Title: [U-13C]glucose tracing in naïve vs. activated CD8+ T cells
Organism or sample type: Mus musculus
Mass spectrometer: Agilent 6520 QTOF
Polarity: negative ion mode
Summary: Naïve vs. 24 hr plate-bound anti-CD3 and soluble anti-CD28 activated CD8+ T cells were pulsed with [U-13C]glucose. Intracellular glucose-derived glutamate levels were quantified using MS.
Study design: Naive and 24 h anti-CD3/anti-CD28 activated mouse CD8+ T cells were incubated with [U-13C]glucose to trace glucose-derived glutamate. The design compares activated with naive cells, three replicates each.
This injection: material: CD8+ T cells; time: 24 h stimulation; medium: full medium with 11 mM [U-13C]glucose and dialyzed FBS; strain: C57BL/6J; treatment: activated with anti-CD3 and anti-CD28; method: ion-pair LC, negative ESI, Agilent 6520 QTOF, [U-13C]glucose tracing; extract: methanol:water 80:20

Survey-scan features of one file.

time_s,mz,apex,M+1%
360,560.603,1.9e4,-
360,442.685,1.9e4,-
360,446.680,1.4e4,-
360,678.521,1.4e4,26
360,96.922,1.4e4,-
360,272.799,1.4e4,-
360,736.482,1.0e4,38
360,616.566,9.7e3,33
360,506.637,7.7e3,-
360,1026.285,5.9e3,30
360,910.364,5.6e3,-
360,1032.279,4.9e3,22
360,94.925,4.6e4,-
360,794.443,1.8e4,23
360,618.564,1.8e4,30
360,500.646,1.7e4,4
360,324.768,1.3e4,-
360,558.606,1.3e4,-
360,792.445,1.3e4,25
360,212.841,1.1e4,-
360,622.560,1.0e4,-
360,970.322,8.0e3,31
360,734.485,7.5e3,47
360,1030.279,7.1e3,-
360,856.399,6.4e3,-
360,790.448,5.4e3,24
360,92.928,7.3e4,-
360,266.808,4.3e4,-
360,152.884,2.9e4,-
360,150.887,2.8e4,-
360,326.765,2.7e4,-
360,210.844,2.2e4,-
360,328.762,2.2e4,-
360,562.600,1.7e4,-
360,384.725,1.6e4,-
360,386.722,1.6e4,-
360,798.439,9.7e3,16
360,388.719,9.2e3,-
360,564.598,9.1e3,-
360,154.881,9.1e3,-
360,852.403,8.9e3,33
360,440.688,7.4e3,-
360,968.324,6.5e3,-
360,850.406,5.9e3,-
360,448.677,5.7e3,-
361,444.683,2.3e4,-
361,502.643,2.2e4,-
361,208.847,1.7e4,-
361,676.525,1.3e4,-
361,382.728,7.5e3,-
361,624.563,5.2e3,-
361,270.802,4.4e4,-
361,504.640,1.6e4,-
361,498.648,5.6e3,-
362,220.872,6.8e3,-
362,154.973,5.5e3,-
362,218.874,5.3e3,-
363,286.862,9.2e3,-
363,288.858,8.9e3,-
363,170.945,6.1e3,-
363,102.957,3.7e4,-
363,104.954,1.3e4,-
363,296.890,1.2e4,-
363,228.902,8.8e3,-
363,298.887,8.3e3,-
363,230.899,5.7e3,-
363,432.865,6.5e3,-
363,364.877,6.4e3,-
363,500.853,5.7e3,-
363,238.931,2.1e4,4
363,306.919,2.1e4,7
363,568.839,6.4e3,9
363,636.827,6.3e3,-
363,704.815,5.5e3,-
364,374.906,1.4e4,6
364,442.894,1.4e4,9
364,578.869,1.4e4,11
364,510.881,1.4e4,9
364,646.856,1.2e4,11
365,580.867,5.3e3,14
365,714.844,1.2e4,18
365,918.807,6.4e3,32
365,850.819,8.2e3,30
366,782.831,1.0e4,22
372,792.861,4.1e4,14
372,758.868,8.2e3,-
372,384.936,6.4e4,-
372,453.926,5.7e3,-
372,724.873,4.1e4,13
373,588.898,6.6e4,11
373,656.886,4.6e4,12
373,860.849,3.1e4,17
373,962.830,8.1e3,-
373,452.923,7.0e4,-
373,520.911,6.8e4,9
373,894.843,1.0e4,-
373,1336.762,5.5e3,-
373,316.948,8.8e4,-
373,1200.786,8.8e3,23
374,996.824,1.7e4,-
